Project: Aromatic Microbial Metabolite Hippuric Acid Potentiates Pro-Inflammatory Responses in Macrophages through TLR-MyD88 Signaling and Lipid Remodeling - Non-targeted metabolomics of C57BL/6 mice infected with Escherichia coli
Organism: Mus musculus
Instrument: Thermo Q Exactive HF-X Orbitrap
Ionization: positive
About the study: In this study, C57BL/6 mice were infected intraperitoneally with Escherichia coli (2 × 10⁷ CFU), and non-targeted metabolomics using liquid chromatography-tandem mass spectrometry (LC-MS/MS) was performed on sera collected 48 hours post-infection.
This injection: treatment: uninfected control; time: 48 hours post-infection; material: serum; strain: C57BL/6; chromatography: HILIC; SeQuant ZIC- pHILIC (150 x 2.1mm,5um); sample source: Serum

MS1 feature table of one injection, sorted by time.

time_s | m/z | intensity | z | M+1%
879 | 313.1762 | 2.5e5 | - | -
880 | 172.1336 | 2.7e6 | 1 | 9
884 | 114.0917 | 6.4e6 | - | -
885 | 552.8457 | 8.9e5 | - | -
885 | 212.0898 | 6.1e5 | - | -
888 | 88.0759 | 5.2e6 | - | -
889 | 176.9672 | 4.0e5 | - | -
892 | 176.9762 | 3.9e5 | - | -
894 | 411.9185 | 3.4e5 | - | -
894 | 210.0614 | 2.3e5 | - | -
896 | 168.0693 | 2.5e5 | - | -
897 | 123.0406 | 8.2e5 | - | -
898 | 59.0607 | 5.3e6 | - | -
898 | 528.9001 | 2.3e6 | - | -
900 | 114.0917 | 5.9e6 | - | -
900 | 176.9675 | 3.7e5 | - | -
901 | 135.1019 | 3.1e6 | - | -
901 | 271.9755 | 2.7e5 | - | -
904 | 165.0888 | 1.5e6 | - | -
905 | 118.0865 | 6.0e6 | - | -
905 | 59.0607 | 4.9e6 | - | -
906 | 239.1395 | 3.7e6 | - | -
906 | 276.1963 | 8.2e5 | - | -
910 | 251.0472 | 2.9e5 | - | -
912 | 88.0759 | 5.2e6 | - | -
912 | 212.0900 | 7.2e5 | - | -
912 | 176.9672 | 4.2e5 | - | -
913 | 118.0865 | 5.9e6 | - | -
913 | 109.1015 | 9.5e5 | - | -
914 | 550.8694 | 4.7e5 | - | -
917 | 374.9055 | 3.8e5 | - | -
918 | 394.8919 | 6.4e5 | - | -
920 | 214.9275 | 3.0e5 | - | -
922 | 212.1025 | 4.5e5 | - | -
926 | 135.1019 | 3.0e6 | - | -
926 | 376.8937 | 3.6e5 | - | -
928 | 256.1660 | 3.1e5 | - | -
930 | 552.8581 | 2.6e5 | - | -
931 | 212.0908 | 6.3e5 | - | -
933 | 259.9669 | 4.0e5 | - | -
934 | 118.0866 | 6.1e6 | - | -
935 | 114.0917 | 6.0e6 | - | -
935 | 88.0760 | 5.0e6 | - | -
935 | 172.1336 | 2.4e6 | - | -
935 | 235.9668 | 7.1e5 | - | -
936 | 61.0400 | 1.6e6 | - | -
936 | 141.0913 | 3.4e5 | - | -
937 | 212.1015 | 5.5e5 | - | -
938 | 212.1004 | 5.5e5 | - | -
940 | 172.1336 | 2.4e6 | - | -
940 | 726.8482 | 2.9e5 | - | -
940 | 574.8276 | 2.8e5 | - | -
942 | 374.9177 | 3.2e6 | 1 | 3
942 | 550.8820 | 9.9e5 | - | -
942 | 416.8739 | 2.5e5 | - | -
943 | 572.8639 | 8.5e5 | - | -
943 | 276.9310 | 2.8e5 | - | -
944 | 396.8998 | 2.2e6 | 1 | 3
944 | 61.0400 | 1.6e6 | - | -
944 | 594.8460 | 6.2e5 | - | -
944 | 438.8560 | 2.5e5 | - | -
945 | 156.0772 | 6.2e6 | - | -
945 | 64.0161 | 3.2e6 | - | -
945 | 616.8278 | 5.2e5 | - | -
946 | 418.8817 | 1.9e6 | - | -
946 | 440.8636 | 1.6e6 | - | -
946 | 638.8101 | 5.1e5 | - | -
946 | 660.7919 | 3.3e5 | - | -
947 | 242.9176 | 4.2e6 | - | -
947 | 217.1076 | 2.6e6 | - | -
947 | 462.8456 | 1.2e6 | - | -
947 | 484.8277 | 5.0e5 | - | -
947 | 546.8282 | 3.6e5 | - | -
947 | 682.7741 | 3.2e5 | - | -
947 | 506.8097 | 2.5e5 | - | -
948 | 62.9820 | 2.2e6 | - | -
948 | 175.1194 | 1.0e6 | - | -
950 | 106.9718 | 5.2e5 | - | -
952 | 105.0426 | 2.7e6 | - | -
952 | 126.0552 | 3.9e5 | - | -
953 | 234.0775 | 4.2e6 | - | -
955 | 261.9621 | 7.1e5 | - | -
957 | 454.8460 | 3.5e5 | - | -
957 | 256.0594 | 3.2e5 | - | -
957 | 261.1213 | 2.8e5 | - | -
957 | 236.0732 | 2.3e5 | - | -
959 | 326.8998 | 3.6e5 | - | -
959 | 644.7932 | 2.6e5 | - | -
960 | 264.8994 | 5.1e6 | - | -
960 | 286.8813 | 3.5e6 | - | -
960 | 147.9984 | 1.4e6 | - | -
960 | 194.1156 | 3.8e5 | - | -
960 | 538.8028 | 2.8e5 | - | -
960 | 157.1227 | 2.7e5 | - | -
960 | 302.8965 | 2.3e5 | - | -
961 | 234.9110 | 7.7e5 | - | -
961 | 410.8822 | 7.5e5 | - | -
961 | 301.1413 | 4.6e5 | - | -
961 | 216.0669 | 4.6e5 | - | -
961 | 335.1257 | 4.4e5 | - | -
961 | 476.8281 | 3.1e5 | - | -
961 | 120.9725 | 2.4e5 | - | -
961 | 226.9369 | 2.3e5 | - | -
962 | 128.9484 | 1.1e6 | - | -
962 | 168.9419 | 8.7e5 | - | -
962 | 128.9628 | 8.4e5 | - | -
962 | 274.9013 | 6.2e5 | - | -
963 | 128.9508 | 4.2e6 | - | -
963 | 212.0332 | 1.1e6 | - | -
963 | 104.0085 | 7.7e5 | - | -
963 | 157.0838 | 7.5e5 | - | -
963 | 370.8638 | 6.7e5 | - | -
963 | 245.0788 | 3.7e5 | - | -
963 | 168.9637 | 2.4e5 | - | -
963 | 169.1227 | 2.3e5 | - | -
964 | 252.9287 | 6.3e6 | - | -
964 | 129.9571 | 5.8e6 | - | -
964 | 464.8835 | 4.2e6 | 1 | 8
964 | 169.9496 | 1.4e6 | - | -
964 | 128.9412 | 1.3e6 | - | -
964 | 698.7941 | 1.3e6 | - | -
964 | 170.9505 | 9.9e5 | - | -
964 | 413.8737 | 9.7e5 | - | -
964 | 168.9497 | 9.3e5 | - | -
964 | 128.9450 | 9.2e5 | - | -
964 | 234.9236 | 8.4e5 | - | -
964 | 466.8560 | 7.0e5 | - | -
964 | 698.7682 | 5.5e5 | - | -
964 | 106.0459 | 4.7e5 | - | -
964 | 578.8475 | 4.5e5 | - | -
964 | 560.8108 | 4.2e5 | - | -
964 | 168.9535 | 4.1e5 | - | -
964 | 572.8071 | 3.5e5 | - | -
964 | 528.8883 | 3.4e5 | - | -
964 | 742.7582 | 3.1e5 | - | -
964 | 477.8472 | 3.1e5 | - | -
964 | 700.8211 | 2.7e5 | - | -
964 | 239.1621 | 2.6e5 | - | -
964 | 186.9570 | 2.5e5 | - | -
964 | 68.7330 | 2.4e5 | - | -
964 | 74.2289 | 2.3e5 | - | -
965 | 548.8660 | 4.2e6 | 1 | 9
965 | 442.9014 | 3.7e6 | 1 | 6
965 | 570.8479 | 3.5e6 | - | -
965 | 632.8483 | 3.2e6 | 1 | 11
965 | 508.8476 | 2.8e6 | - | -
965 | 654.8304 | 2.2e6 | 1 | 13
965 | 636.7939 | 2.2e6 | 1 | 9
965 | 716.8307 | 1.9e6 | 1 | 19
965 | 614.8119 | 1.9e6 | 1 | 11
965 | 128.9420 | 1.7e6 | - | -
965 | 128.9586 | 1.7e6 | - | -
965 | 128.9493 | 1.7e6 | - | -
965 | 360.8786 | 1.6e6 | - | -
965 | 663.8487 | 1.4e6 | - | -
965 | 705.8396 | 1.1e6 | - | -
965 | 58.7291 | 1.0e6 | - | -
965 | 612.8389 | 9.3e5 | - | -
965 | 68.7265 | 9.0e5 | - | -
965 | 128.9614 | 9.0e5 | - | -
965 | 537.8748 | 8.4e5 | - | -
965 | 738.8127 | 8.4e5 | - | -
965 | 432.8382 | 8.2e5 | - | -
965 | 68.7271 | 7.7e5 | - | -
965 | 720.7762 | 7.5e5 | - | -
965 | 230.9468 | 6.8e5 | - | -
965 | 623.8301 | 6.7e5 | - | -
965 | 519.8382 | 6.4e5 | - | -
965 | 541.8202 | 5.4e5 | - | -
965 | 727.8214 | 5.4e5 | - | -
965 | 506.8747 | 5.2e5 | - | -
965 | 85.2201 | 4.6e5 | - | -
965 | 186.9445 | 4.4e5 | - | -
965 | 128.5291 | 3.9e5 | - | -
965 | 487.8688 | 3.7e5 | - | -
965 | 144.0658 | 3.5e5 | - | -
965 | 667.7939 | 3.4e5 | - | -
965 | 622.3591 | 3.3e5 | 2 | 65
965 | 360.9232 | 3.2e5 | - | -
965 | 516.8468 | 3.1e5 | - | -
965 | 95.2182 | 3.0e5 | - | -
965 | 687.8031 | 2.9e5 | - | -
965 | 234.8886 | 2.9e5 | - | -
965 | 111.7112 | 2.4e5 | - | -
965 | 79.7244 | 2.4e5 | - | -
965 | 68.7335 | 2.4e5 | - | -
965 | 74.2284 | 2.3e5 | - | -
966 | 658.7759 | 2.0e6 | - | -
966 | 592.8298 | 1.9e6 | - | -
966 | 358.8931 | 1.9e6 | - | -
966 | 676.8122 | 1.5e6 | - | -
966 | 674.8395 | 1.5e6 | - | -
966 | 590.8571 | 1.2e6 | - | -
966 | 579.8662 | 1.1e6 | - | -
966 | 342.8866 | 1.0e6 | - | -
966 | 643.8393 | 9.6e5 | - | -
966 | 581.8388 | 8.4e5 | - | -
966 | 497.8563 | 8.3e5 | - | -
966 | 239.0893 | 6.7e5 | - | -
966 | 539.8474 | 6.5e5 | - | -
